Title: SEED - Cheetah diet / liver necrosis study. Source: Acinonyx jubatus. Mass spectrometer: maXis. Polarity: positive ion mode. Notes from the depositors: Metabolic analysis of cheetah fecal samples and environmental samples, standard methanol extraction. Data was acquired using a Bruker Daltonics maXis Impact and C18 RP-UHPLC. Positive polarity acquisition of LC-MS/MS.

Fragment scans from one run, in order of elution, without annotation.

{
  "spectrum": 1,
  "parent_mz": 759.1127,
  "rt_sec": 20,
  "peaks": [[121.065, 34], [138.092, 15], [622.029, 100], [623.032, 15]]
}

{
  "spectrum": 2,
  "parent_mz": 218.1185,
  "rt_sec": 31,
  "peaks": [[100.075, 16], [119.048, 13], [122.058, 30], [128.055, 30], [132.047, 5], [137.060, 100], [138.024, 24], [146.065, 46], [156.034, 53], [174.045, 28], [192.054, 10]]
}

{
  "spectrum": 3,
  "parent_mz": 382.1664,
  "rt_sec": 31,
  "peaks": [[84.959, 9], [138.022, 7], [156.034, 9], [174.044, 6], [184.029, 94], [185.033, 7], [202.039, 100], [203.044, 5], [220.051, 37], [283.098, 16], [301.106, 4]]
}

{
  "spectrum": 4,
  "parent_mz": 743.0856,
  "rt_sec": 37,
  "peaks": [[105.069, 18], [122.058, 5], [122.096, 12], [622.028, 100], [623.032, 16], [644.011, 14]]
}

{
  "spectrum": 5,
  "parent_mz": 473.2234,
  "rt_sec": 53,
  "peaks": [[116.070, 13], [166.048, 6], [185.094, 4], [195.077, 50], [196.081, 9], [213.091, 6], [223.072, 100], [224.075, 9], [232.142, 6], [294.143, 6], [322.143, 12]]
}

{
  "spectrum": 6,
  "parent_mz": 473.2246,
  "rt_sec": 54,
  "peaks": [[116.069, 12], [122.061, 5], [149.071, 5], [195.077, 68], [196.082, 7], [213.081, 4], [223.072, 100], [224.073, 13], [294.142, 11], [322.137, 5]]
}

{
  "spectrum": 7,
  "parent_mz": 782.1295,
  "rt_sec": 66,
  "peaks": [[144.081, 100], [145.083, 12], [161.108, 25], [622.031, 17]]
}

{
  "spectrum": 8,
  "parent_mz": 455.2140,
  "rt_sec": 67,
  "peaks": [[116.071, 27], [195.078, 67], [196.082, 6], [213.087, 5], [223.073, 100], [224.074, 13], [232.142, 5], [294.144, 8], [295.151, 6], [322.134, 6]]
}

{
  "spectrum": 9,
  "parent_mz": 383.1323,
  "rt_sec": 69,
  "peaks": [[159.092, 8], [221.014, 55], [223.030, 100], [224.035, 10], [225.030, 44], [226.033, 5], [239.024, 17], [241.041, 21], [242.044, 8], [243.040, 16]]
}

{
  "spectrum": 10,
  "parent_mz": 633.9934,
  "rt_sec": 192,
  "peaks": [[70.063, 7], [136.074, 7], [167.082, 7], [187.108, 100], [188.110, 8], [197.130, 6], [201.124, 11], [212.105, 10], [216.101, 8], [218.151, 5], [248.146, 6], [258.093, 6], [299.133, 6], [311.173, 5], [353.186, 5], [371.199, 6], [412.221, 9], [429.250, 16]]
}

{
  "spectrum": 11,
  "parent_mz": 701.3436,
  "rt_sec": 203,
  "peaks": [[86.096, 11], [104.053, 17], [159.059, 30], [162.053, 11], [189.070, 13], [215.140, 11], [220.135, 35], [222.094, 10], [225.161, 18], [245.188, 29], [248.128, 17], [267.118, 44], [275.139, 19], [293.096, 100], [294.100, 15], [295.094, 10], [302.155, 17], [406.182, 36]]
}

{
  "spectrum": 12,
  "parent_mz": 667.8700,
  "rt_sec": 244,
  "peaks": [[70.064, 5], [169.135, 7], [183.150, 15], [211.145, 10], [214.122, 5], [229.156, 100], [230.161, 16], [407.268, 7], [425.280, 4], [584.242, 5], [622.029, 9], [655.310, 4]]
}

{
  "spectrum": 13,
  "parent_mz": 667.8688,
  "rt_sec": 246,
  "peaks": [[70.066, 18], [72.075, 6], [98.060, 6], [169.134, 16], [171.115, 6], [184.071, 6], [197.131, 9], [211.148, 10], [214.119, 6], [229.155, 100], [230.158, 23], [241.098, 7], [622.029, 61], [623.033, 13]]
}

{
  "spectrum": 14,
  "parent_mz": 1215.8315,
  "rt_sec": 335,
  "peaks": [[821.524, 24], [822.528, 13], [823.538, 100], [824.544, 49], [825.544, 15]]
}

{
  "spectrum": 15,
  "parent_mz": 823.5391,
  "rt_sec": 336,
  "peaks": [[357.279, 4], [413.241, 10], [429.240, 8], [431.251, 13], [432.257, 4], [437.262, 3], [447.243, 5], [449.256, 14], [450.264, 5], [465.248, 3], [467.263, 7], [468.275, 4], [787.522, 3], [805.533, 15], [806.537, 7], [807.520, 3], [821.520, 29], [823.538, 100]]
}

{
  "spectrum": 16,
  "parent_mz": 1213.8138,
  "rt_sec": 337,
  "peaks": [[435.249, 5], [819.508, 100], [820.511, 62], [821.521, 58], [822.526, 25], [823.530, 13], [824.540, 4], [825.522, 6], [837.517, 5]]
}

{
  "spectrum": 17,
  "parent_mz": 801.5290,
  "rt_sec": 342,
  "peaks": [[411.251, 100], [412.259, 23], [413.265, 17], [414.267, 8]]
}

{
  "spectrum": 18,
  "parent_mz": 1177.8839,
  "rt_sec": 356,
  "peaks": [[339.270, 6], [357.280, 100], [358.284, 26], [375.291, 18], [376.294, 5], [785.591, 15], [786.595, 8]]
}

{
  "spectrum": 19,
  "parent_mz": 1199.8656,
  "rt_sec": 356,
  "peaks": [[415.283, 100], [416.286, 25], [417.291, 4], [433.294, 14], [807.573, 18], [808.576, 10]]
}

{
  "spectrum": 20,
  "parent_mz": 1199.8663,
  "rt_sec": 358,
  "peaks": [[413.268, 7], [415.283, 100], [416.286, 26], [417.290, 4], [433.294, 14], [807.573, 18], [808.577, 9]]
}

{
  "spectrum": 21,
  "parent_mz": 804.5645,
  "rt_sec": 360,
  "peaks": [[357.280, 41], [358.284, 11], [413.267, 57], [414.271, 15], [415.283, 100], [416.287, 17], [433.292, 13], [608.420, 7], [608.920, 5]]
}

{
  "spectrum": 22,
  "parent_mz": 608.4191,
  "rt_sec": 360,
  "peaks": [[221.155, 5], [275.203, 4], [339.271, 4], [357.280, 100], [358.283, 27], [402.261, 5], [411.267, 4], [413.236, 6], [429.233, 16], [430.235, 5], [431.248, 28], [432.250, 8], [447.243, 20], [448.245, 6], [449.258, 29], [450.260, 7], [465.252, 6], [467.269, 12]]
}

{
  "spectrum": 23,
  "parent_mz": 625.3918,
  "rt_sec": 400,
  "peaks": [[477.991, 5], [540.008, 14], [558.018, 4], [622.028, 100], [623.032, 26]]
}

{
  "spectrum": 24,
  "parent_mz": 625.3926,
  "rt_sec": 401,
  "peaks": [[393.972, 4], [477.992, 5], [540.008, 16], [558.017, 4], [622.029, 100], [623.033, 25]]
}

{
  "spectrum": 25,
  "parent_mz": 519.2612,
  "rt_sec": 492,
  "peaks": [[363.178, 20], [519.262, 100]]
}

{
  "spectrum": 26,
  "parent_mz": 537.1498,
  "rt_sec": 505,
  "peaks": [[73.046, 18], [91.057, 12], [149.049, 8], [207.037, 12], [223.063, 50], [225.045, 44], [226.045, 10], [256.268, 10], [266.999, 26], [281.053, 36], [285.010, 66], [286.017, 15], [299.062, 55], [300.066, 14], [355.069, 100], [356.073, 39], [357.069, 26], [371.102, 15]]
}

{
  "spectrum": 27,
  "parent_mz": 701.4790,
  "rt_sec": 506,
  "peaks": [[559.135, 5], [701.482, 100]]
}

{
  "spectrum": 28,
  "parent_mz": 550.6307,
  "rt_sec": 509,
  "peaks": [[223.062, 8], [225.049, 8], [281.051, 7], [285.012, 12], [299.061, 7], [309.280, 11], [310.294, 5], [355.075, 5], [356.076, 6], [371.102, 5], [548.486, 6], [550.630, 100]]
}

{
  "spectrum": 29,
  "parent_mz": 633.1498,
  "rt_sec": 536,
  "peaks": [[223.064, 6], [224.066, 3], [225.045, 6], [226.059, 3], [268.994, 3], [281.056, 3], [283.264, 5], [286.012, 3], [287.014, 4], [299.063, 8], [301.070, 3], [311.299, 4], [355.069, 6], [356.073, 5], [357.069, 16], [359.033, 3], [372.105, 4], [633.151, 100]]
}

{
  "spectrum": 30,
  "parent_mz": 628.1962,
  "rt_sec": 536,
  "peaks": [[73.046, 9], [223.064, 44], [224.066, 8], [225.045, 12], [267.002, 13], [281.052, 18], [285.012, 36], [286.011, 9], [299.061, 26], [300.066, 8], [341.020, 9], [355.072, 100], [356.071, 32], [357.067, 16], [359.030, 16], [360.031, 7], [371.104, 21], [372.106, 8]]
}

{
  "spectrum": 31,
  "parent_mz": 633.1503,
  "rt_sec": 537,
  "peaks": [[223.064, 7], [224.066, 8], [225.052, 4], [227.043, 3], [268.997, 3], [282.058, 2], [287.011, 6], [299.061, 4], [300.062, 2], [301.062, 5], [343.015, 3], [355.070, 9], [356.070, 7], [357.068, 19], [358.072, 5], [361.025, 5], [373.104, 4], [633.151, 100]]
}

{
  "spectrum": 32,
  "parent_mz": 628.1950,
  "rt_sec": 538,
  "peaks": [[73.047, 9], [207.032, 10], [223.064, 54], [224.065, 10], [225.045, 27], [266.999, 15], [281.052, 22], [285.013, 32], [299.063, 43], [300.066, 10], [341.020, 12], [355.072, 100], [356.071, 38], [357.069, 20], [359.029, 33], [371.100, 24], [372.104, 10], [429.090, 11]]
}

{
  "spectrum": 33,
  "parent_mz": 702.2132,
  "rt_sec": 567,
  "peaks": [[167.055, 11], [223.064, 42], [224.065, 14], [225.045, 16], [281.052, 27], [285.011, 34], [286.013, 10], [299.063, 36], [300.066, 11], [341.018, 26], [355.071, 100], [356.072, 43], [357.070, 26], [359.028, 42], [360.031, 12], [371.102, 40], [429.088, 23], [445.121, 11]]
}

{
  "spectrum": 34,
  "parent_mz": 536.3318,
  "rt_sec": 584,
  "peaks": [[95.087, 7], [223.063, 8], [225.043, 9], [253.041, 16], [254.045, 6], [281.046, 7], [281.298, 10], [282.280, 100], [283.282, 13], [285.013, 9], [299.310, 17], [309.106, 21], [318.794, 10], [355.071, 7], [356.069, 6], [365.172, 39], [408.784, 6], [499.274, 7]]
}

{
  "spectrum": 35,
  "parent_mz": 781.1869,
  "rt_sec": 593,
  "peaks": [[223.063, 11], [281.050, 4], [282.053, 5], [299.065, 10], [300.061, 5], [301.057, 6], [341.021, 4], [355.072, 15], [356.074, 11], [357.071, 14], [358.069, 5], [359.032, 9], [360.032, 5], [361.029, 8], [371.103, 6], [373.096, 4], [430.090, 6], [781.185, 100]]
}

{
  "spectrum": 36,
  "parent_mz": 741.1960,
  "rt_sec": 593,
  "peaks": [[147.066, 17], [149.047, 38], [167.056, 26], [221.087, 28], [225.044, 21], [239.095, 30], [281.053, 50], [285.008, 15], [299.063, 100], [300.065, 26], [341.018, 30], [344.976, 19], [355.073, 22], [359.028, 47], [360.029, 17], [415.036, 24], [416.037, 13], [429.087, 17]]
}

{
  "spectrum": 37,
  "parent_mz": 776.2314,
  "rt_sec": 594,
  "peaks": [[149.045, 11], [223.065, 29], [225.046, 13], [281.053, 19], [285.008, 22], [299.063, 48], [300.066, 11], [341.018, 17], [355.071, 100], [356.072, 42], [357.070, 20], [359.028, 41], [371.103, 36], [372.103, 13], [373.095, 12], [429.089, 29], [430.089, 11], [445.117, 14]]
}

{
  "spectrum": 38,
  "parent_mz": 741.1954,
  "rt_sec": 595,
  "peaks": [[147.066, 17], [149.045, 46], [167.055, 21], [221.084, 22], [225.044, 29], [239.096, 36], [281.053, 54], [282.055, 14], [285.012, 15], [299.063, 100], [300.063, 25], [341.018, 26], [344.979, 19], [355.071, 25], [359.030, 48], [360.031, 20], [415.037, 30], [429.089, 14]]
}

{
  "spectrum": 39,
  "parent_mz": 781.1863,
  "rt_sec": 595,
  "peaks": [[223.066, 11], [285.011, 8], [299.063, 11], [300.065, 5], [301.063, 4], [343.017, 4], [355.071, 20], [356.072, 15], [357.068, 15], [358.070, 5], [359.028, 6], [360.029, 4], [361.031, 5], [371.103, 6], [372.103, 4], [373.101, 6], [431.089, 4], [781.188, 100]]
}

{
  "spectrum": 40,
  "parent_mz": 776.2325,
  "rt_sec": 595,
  "peaks": [[149.046, 12], [223.064, 38], [225.045, 11], [266.998, 10], [281.053, 17], [285.010, 26], [299.063, 38], [300.063, 11], [341.018, 20], [342.022, 9], [355.071, 100], [356.074, 36], [357.070, 23], [359.031, 32], [360.029, 10], [371.102, 37], [372.104, 11], [429.088, 19]]
}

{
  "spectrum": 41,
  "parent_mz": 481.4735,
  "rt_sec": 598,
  "peaks": [[198.186, 11], [225.235, 19], [226.219, 100], [227.220, 17], [243.245, 13], [253.269, 5], [281.296, 10], [282.280, 88], [283.281, 19], [299.304, 8], [310.316, 8], [311.310, 5]]
}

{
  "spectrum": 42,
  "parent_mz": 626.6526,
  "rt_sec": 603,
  "peaks": [[190.902, 11], [269.934, 4], [290.919, 4], [299.063, 4], [331.957, 7], [332.956, 5], [414.969, 4], [475.994, 6], [476.999, 9], [477.991, 9], [478.998, 9], [539.999, 8], [541.006, 21], [542.008, 7], [559.005, 4], [623.032, 100], [624.034, 93], [625.038, 15]]
}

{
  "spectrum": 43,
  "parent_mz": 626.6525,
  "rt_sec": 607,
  "peaks": [[190.903, 9], [355.073, 6], [477.996, 4], [478.993, 6], [541.014, 13], [542.011, 8], [559.015, 6], [622.032, 7], [622.959, 6], [623.030, 100], [624.035, 70], [625.036, 13]]
}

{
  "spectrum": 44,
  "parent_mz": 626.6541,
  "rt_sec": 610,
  "peaks": [[190.904, 7], [332.961, 5], [355.069, 7], [393.974, 5], [415.982, 5], [475.991, 7], [476.995, 6], [477.998, 5], [478.998, 12], [479.986, 5], [540.005, 5], [541.007, 17], [542.005, 7], [559.019, 11], [622.027, 5], [623.031, 100], [624.033, 87], [625.041, 9]]
}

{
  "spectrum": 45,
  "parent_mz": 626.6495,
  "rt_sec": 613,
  "peaks": [[190.903, 6], [331.950, 6], [355.069, 9], [393.969, 8], [394.973, 5], [414.980, 5], [416.972, 7], [477.992, 5], [478.986, 7], [540.003, 7], [541.009, 19], [542.014, 6], [559.016, 5], [560.013, 5], [622.024, 7], [623.034, 100], [624.033, 76], [625.038, 11]]
}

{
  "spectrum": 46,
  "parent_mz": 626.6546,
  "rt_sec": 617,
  "peaks": [[190.904, 5], [299.067, 5], [355.069, 8], [393.969, 6], [477.990, 4], [478.997, 10], [540.008, 8], [541.008, 13], [542.009, 9], [622.017, 4], [623.032, 100], [624.034, 68], [625.037, 7]]
}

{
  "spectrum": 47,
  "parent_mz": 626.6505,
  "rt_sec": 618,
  "peaks": [[190.904, 5], [355.075, 5], [477.992, 5], [478.988, 7], [541.009, 17], [542.007, 7], [622.959, 4], [623.031, 100], [624.033, 88], [625.039, 9]]
}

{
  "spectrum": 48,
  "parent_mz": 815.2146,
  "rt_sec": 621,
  "peaks": [[147.067, 13], [149.045, 27], [167.058, 17], [221.085, 27], [225.044, 21], [239.096, 35], [240.096, 12], [267.001, 12], [281.052, 24], [285.010, 29], [299.062, 64], [300.064, 15], [344.978, 12], [355.070, 100], [356.071, 37], [357.071, 22], [359.031, 23], [415.038, 20]]
}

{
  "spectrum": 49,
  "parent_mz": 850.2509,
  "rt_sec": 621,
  "peaks": [[223.065, 17], [267.000, 8], [281.052, 16], [285.011, 11], [297.085, 11], [299.062, 26], [300.062, 8], [341.021, 14], [355.071, 100], [356.073, 28], [357.069, 19], [359.031, 29], [371.102, 41], [372.104, 8], [373.095, 7], [429.090, 20], [430.092, 9], [445.122, 10]]
}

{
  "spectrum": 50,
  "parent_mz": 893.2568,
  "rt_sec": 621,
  "peaks": [[221.086, 9], [223.065, 13], [239.099, 9], [281.053, 18], [285.009, 10], [299.064, 30], [300.064, 9], [341.019, 13], [355.071, 100], [356.071, 38], [357.067, 19], [359.031, 26], [360.030, 13], [371.101, 25], [372.101, 8], [429.089, 24], [430.088, 12], [445.122, 9]]
}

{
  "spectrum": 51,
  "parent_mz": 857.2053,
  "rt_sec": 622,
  "peaks": [[190.905, 7], [223.067, 4], [285.009, 6], [299.062, 5], [355.070, 9], [356.074, 7], [357.071, 22], [358.077, 11], [359.065, 8], [361.027, 5], [371.105, 5], [855.206, 100], [857.206, 73]]
}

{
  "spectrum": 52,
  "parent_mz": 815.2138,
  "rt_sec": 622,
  "peaks": [[73.046, 10], [147.065, 12], [149.046, 25], [167.057, 11], [221.086, 31], [225.046, 13], [239.096, 43], [281.052, 33], [282.052, 10], [285.011, 22], [299.063, 57], [300.063, 13], [341.020, 10], [355.071, 100], [356.071, 36], [357.068, 16], [359.028, 23], [415.037, 20]]
}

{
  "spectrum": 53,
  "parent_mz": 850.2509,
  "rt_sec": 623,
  "peaks": [[223.065, 18], [225.043, 7], [281.053, 13], [285.011, 14], [299.063, 26], [341.018, 13], [355.071, 100], [356.072, 22], [357.069, 14], [359.029, 31], [360.028, 8], [371.102, 35], [372.101, 7], [373.096, 7], [429.088, 20], [430.089, 7], [431.090, 7], [445.123, 10]]
}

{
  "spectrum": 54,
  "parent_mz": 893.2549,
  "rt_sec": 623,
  "peaks": [[149.046, 11], [221.085, 10], [223.065, 23], [239.095, 12], [281.053, 14], [299.064, 33], [300.063, 9], [341.020, 12], [355.072, 100], [356.071, 34], [357.070, 20], [359.031, 32], [360.032, 10], [371.101, 28], [415.036, 14], [429.089, 25], [430.091, 10], [445.119, 10]]
}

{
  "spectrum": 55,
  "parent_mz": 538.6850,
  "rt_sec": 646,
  "peaks": [[167.052, 7], [223.066, 8], [225.051, 10], [281.296, 24], [282.281, 100], [283.284, 24], [285.007, 7], [299.058, 7], [299.306, 44], [318.794, 21], [336.802, 12], [355.072, 16], [363.792, 19], [379.779, 10], [381.800, 12], [408.795, 18], [426.800, 20], [453.789, 12]]
}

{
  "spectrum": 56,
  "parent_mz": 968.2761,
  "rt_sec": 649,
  "peaks": [[221.085, 10], [223.064, 14], [239.098, 14], [281.051, 10], [285.012, 11], [299.063, 25], [300.065, 11], [341.020, 18], [355.071, 100], [356.071, 33], [357.070, 16], [359.029, 35], [371.102, 31], [372.102, 11], [429.088, 49], [430.091, 24], [431.085, 11], [445.119, 11]]
}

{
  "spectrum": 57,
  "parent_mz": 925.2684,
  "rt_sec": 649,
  "peaks": [[223.065, 20], [225.045, 11], [281.053, 15], [285.011, 17], [299.064, 29], [300.063, 8], [341.019, 10], [355.072, 100], [356.072, 39], [357.069, 21], [359.031, 32], [360.033, 9], [361.028, 9], [371.104, 47], [372.103, 15], [429.088, 32], [430.089, 18], [445.121, 13]]
}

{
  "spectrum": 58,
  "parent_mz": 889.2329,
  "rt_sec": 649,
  "peaks": [[147.067, 17], [149.046, 29], [167.056, 15], [221.085, 44], [225.044, 26], [239.097, 53], [281.053, 26], [285.010, 17], [299.063, 42], [341.019, 40], [355.070, 100], [356.073, 34], [359.030, 69], [360.028, 23], [415.039, 17], [429.090, 66], [430.090, 24], [431.090, 15]]
}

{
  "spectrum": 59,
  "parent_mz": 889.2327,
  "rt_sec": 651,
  "peaks": [[149.045, 30], [167.057, 24], [221.086, 34], [225.044, 13], [239.096, 59], [281.053, 19], [299.062, 39], [341.021, 24], [355.073, 100], [356.076, 28], [357.070, 16], [359.031, 68], [360.032, 23], [361.032, 15], [415.039, 15], [429.088, 53], [430.086, 24], [431.089, 22]]
}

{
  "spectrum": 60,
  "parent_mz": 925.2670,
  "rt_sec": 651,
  "peaks": [[223.065, 23], [267.001, 7], [281.051, 11], [285.011, 14], [299.064, 28], [341.018, 14], [355.070, 100], [356.072, 31], [357.068, 20], [358.068, 8], [359.030, 25], [360.031, 14], [371.100, 36], [372.104, 21], [429.090, 29], [430.092, 10], [431.090, 7], [445.123, 9]]
}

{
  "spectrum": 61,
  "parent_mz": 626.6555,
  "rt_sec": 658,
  "peaks": [[190.902, 11], [355.077, 6], [356.066, 5], [393.969, 5], [413.973, 5], [477.991, 6], [478.989, 7], [541.012, 16], [542.012, 7], [559.023, 4], [560.008, 4], [622.028, 6], [623.032, 100], [624.037, 72], [625.034, 9]]
}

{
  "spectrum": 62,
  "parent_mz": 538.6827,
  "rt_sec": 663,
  "peaks": [[109.099, 6], [223.063, 8], [225.044, 6], [280.262, 11], [281.297, 16], [282.281, 100], [283.284, 29], [285.010, 8], [299.061, 7], [299.306, 26], [318.790, 27], [336.805, 13], [355.065, 6], [363.789, 13], [381.799, 18], [408.783, 12], [426.796, 18], [536.596, 10]]
}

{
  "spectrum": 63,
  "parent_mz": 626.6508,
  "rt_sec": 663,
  "peaks": [[190.902, 8], [331.957, 6], [332.954, 5], [333.949, 4], [355.076, 9], [356.072, 4], [414.992, 5], [477.003, 5], [477.997, 5], [478.996, 5], [539.997, 8], [541.012, 14], [542.013, 12], [559.022, 7], [623.035, 100], [624.031, 75], [624.377, 5], [625.038, 13]]
}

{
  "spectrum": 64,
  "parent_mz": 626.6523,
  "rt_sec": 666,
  "peaks": [[190.903, 15], [245.939, 4], [299.065, 6], [355.071, 11], [394.975, 5], [414.974, 4], [476.998, 8], [477.985, 5], [479.989, 4], [540.019, 4], [541.009, 13], [542.002, 5], [559.012, 7], [622.029, 6], [623.032, 100], [624.035, 78], [625.044, 4]]
}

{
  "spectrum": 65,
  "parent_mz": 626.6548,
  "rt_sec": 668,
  "peaks": [[190.904, 11], [285.006, 10], [289.946, 5], [355.071, 10], [357.070, 5], [373.097, 5], [373.978, 6], [415.972, 8], [456.991, 6], [477.009, 5], [477.997, 10], [478.991, 8], [541.011, 15], [542.012, 8], [623.032, 100], [624.031, 92], [624.402, 6], [625.035, 13]]
}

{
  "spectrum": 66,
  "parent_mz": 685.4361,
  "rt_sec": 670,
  "peaks": [[190.902, 1], [685.437, 100]]
}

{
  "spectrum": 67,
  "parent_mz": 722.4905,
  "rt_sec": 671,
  "peaks": [[439.203, 10], [440.209, 4], [495.268, 58], [496.271, 19], [551.330, 62], [552.334, 26], [553.335, 5], [607.391, 58], [608.395, 26], [609.396, 5], [663.454, 37], [664.456, 18], [685.436, 100], [686.439, 24]]
}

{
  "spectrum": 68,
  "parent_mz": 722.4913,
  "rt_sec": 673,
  "peaks": [[439.208, 7], [495.268, 47], [496.270, 15], [551.330, 53], [552.335, 17], [553.336, 5], [607.393, 49], [608.395, 20], [609.401, 5], [663.454, 33], [664.459, 16], [685.436, 100], [686.440, 35]]
}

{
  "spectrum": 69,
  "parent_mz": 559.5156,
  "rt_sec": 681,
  "peaks": [[559.127, 7], [559.425, 3], [559.520, 100]]
}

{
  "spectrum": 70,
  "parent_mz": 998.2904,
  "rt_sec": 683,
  "peaks": [[223.063, 9], [281.051, 10], [285.011, 10], [299.065, 26], [300.063, 13], [341.022, 15], [355.071, 100], [356.071, 40], [357.068, 21], [359.029, 33], [360.029, 9], [371.101, 57], [372.101, 16], [373.102, 15], [415.038, 11], [429.090, 43], [430.088, 10], [445.120, 23]]
}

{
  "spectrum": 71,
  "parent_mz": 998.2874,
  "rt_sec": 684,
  "peaks": [[223.064, 22], [281.053, 23], [285.011, 15], [297.084, 18], [299.062, 26], [300.063, 11], [341.017, 13], [355.072, 100], [356.072, 26], [357.071, 15], [359.030, 23], [371.101, 49], [372.102, 16], [373.101, 17], [415.039, 11], [429.091, 49], [430.091, 14], [445.119, 18]]
}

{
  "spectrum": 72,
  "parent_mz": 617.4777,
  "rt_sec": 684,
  "peaks": [[351.963, 5], [393.975, 10], [413.978, 6], [415.979, 7], [455.989, 8], [475.992, 12], [477.992, 25], [540.006, 50], [558.017, 21], [559.517, 100], [560.523, 51], [561.524, 8], [615.578, 7]]
}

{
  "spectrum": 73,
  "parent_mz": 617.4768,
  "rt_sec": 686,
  "peaks": [[245.936, 4], [291.942, 4], [331.962, 6], [393.973, 5], [413.973, 7], [415.971, 9], [455.987, 8], [475.998, 13], [477.990, 17], [540.007, 50], [558.013, 13], [559.517, 100], [560.520, 33], [561.522, 5], [615.580, 9]]
}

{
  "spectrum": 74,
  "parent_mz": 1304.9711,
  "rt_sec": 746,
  "peaks": [[622.033, 5], [683.954, 18], [685.955, 8], [701.963, 100], [702.966, 12], [703.963, 36], [704.953, 5], [711.952, 13], [712.960, 4], [713.960, 7], [1304.965, 18]]
}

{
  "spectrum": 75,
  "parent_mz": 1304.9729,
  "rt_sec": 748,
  "peaks": [[622.021, 9], [683.955, 17], [685.943, 8], [701.962, 100], [702.972, 24], [703.956, 27], [704.977, 9], [711.963, 21], [712.961, 7], [1304.963, 20]]
}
